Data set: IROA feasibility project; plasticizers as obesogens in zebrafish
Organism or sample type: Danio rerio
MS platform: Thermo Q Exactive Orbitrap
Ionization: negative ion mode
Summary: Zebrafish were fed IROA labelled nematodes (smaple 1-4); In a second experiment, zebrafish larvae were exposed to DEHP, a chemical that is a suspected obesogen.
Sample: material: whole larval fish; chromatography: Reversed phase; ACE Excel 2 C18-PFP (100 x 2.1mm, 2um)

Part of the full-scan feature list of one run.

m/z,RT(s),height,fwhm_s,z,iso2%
152.047,458,1.7e5,74,1,-
72.992,458,1.6e5,20,-,-
108.020,458,9.8e4,90,-,-
112.999,458,9.3e4,155,-,-
92.007,458,9.3e4,33,-,-
99.019,458,9.0e4,13,-,-
127.051,458,8.1e4,100,-,-
92.025,458,8.0e4,1,-,-
181.014,458,7.5e4,2,-,-
110.036,458,7.3e4,103,-,-
134.036,458,7.2e4,71,-,-
273.098,458,7.1e4,2,-,-
124.051,458,7.1e4,96,-,-
126.031,458,6.0e4,84,-,-
231.087,458,5.8e4,2,-,-
163.063,458,5.7e4,14,-,-
107.036,458,5.4e4,85,-,-
182.057,458,4.7e4,5,-,-
261.041,458,4.7e4,3,-,-
131.036,458,4.6e4,3,-,-
121.041,458,4.5e4,77,-,-
120.057,458,4.1e4,81,-,-
117.019,458,4.0e4,3,-,-
672.302,458,3.8e4,2,-,-
433.176,458,3.7e4,2,-,-
179.057,458,3.6e4,16,-,-
116.025,458,3.3e4,9,-,-
497.161,458,3.2e4,2,-,-
119.025,458,3.1e4,58,-,-
178.062,458,3.1e4,1,-,-
360.049,458,3.1e4,3,-,-
506.185,458,3.1e4,1,-,-
149.046,458,2.8e4,40,-,-
176.046,458,2.7e4,18,-,-
259.082,458,2.6e4,2,-,-
137.047,458,2.5e4,9,-,-
220.939,459,1.5e5,4,1,-
242.078,459,1.2e5,2,-,-
140.047,459,8.0e4,89,-,-
666.282,459,4.3e4,2,-,-
169.126,459,4.2e4,2,-,-
318.079,459,3.7e4,2,-,-
673.303,459,3.2e4,2,-,-
150.067,459,3.1e4,9,-,-
161.046,459,2.9e4,27,-,-
304.077,459,2.8e4,1,-,-
228.082,459,2.7e4,2,-,-
249.091,459,2.7e4,2,-,-
669.278,459,2.6e4,1,-,-
212.112,459,1.4e5,2,-,-
442.205,459,1.3e5,2,-,-
116.050,459,1.0e5,2,-,-
133.014,459,9.7e4,2,-,-
252.093,459,8.7e4,2,-,-
326.096,459,7.6e4,3,-,-
148.051,459,6.8e4,55,-,-
412.204,459,5.9e4,1,-,-
164.047,459,5.8e4,77,-,-
96.009,459,5.0e4,18,-,-
166.062,459,4.7e4,56,-,-
76.030,459,4.7e4,1,-,-
270.007,459,4.4e4,2,-,-
152.100,459,4.3e4,2,-,-
185.082,459,3.8e4,2,-,-
175.062,459,3.7e4,65,-,-
228.959,459,3.7e4,2,-,-
244.074,459,3.6e4,1,-,-
671.286,459,3.2e4,2,-,-
368.058,459,2.6e4,2,-,-
332.125,459,2.5e4,1,-,-
492.711,459,2.5e4,1,-,-
124.077,459,1.6e5,2,-,-
432.173,459,1.5e5,2,-,-
132.995,459,1.2e5,2,-,-
505.180,459,1.2e5,2,-,-
116.035,459,1.1e5,118,-,-
259.119,459,1.0e5,2,-,-
252.106,459,9.7e4,2,-,-
511.198,459,8.3e4,3,-,-
674.299,459,7.5e4,2,1,-
680.317,459,7.1e4,2,1,73
417.205,459,5.9e4,2,-,-
222.080,459,5.7e4,1,-,-
96.960,459,5.7e4,153,-,-
201.077,459,4.4e4,3,-,-
80.974,459,4.0e4,4,-,-
230.114,459,3.9e4,2,-,-
287.114,459,3.7e4,1,-,-
502.162,459,3.5e4,2,-,-
210.973,459,3.3e4,3,-,-
239.059,459,3.1e4,2,-,-
407.173,459,2.9e4,2,-,-
508.179,459,2.8e4,2,-,-
519.215,459,8.2e4,2,-,-
427.239,459,4.6e4,2,-,-
94.980,459,4.2e4,2,-,-
434.182,459,3.5e4,2,-,-
288.120,459,3.3e4,3,-,-
388.068,459,3.0e4,2,-,-
349.151,459,2.6e4,1,-,-
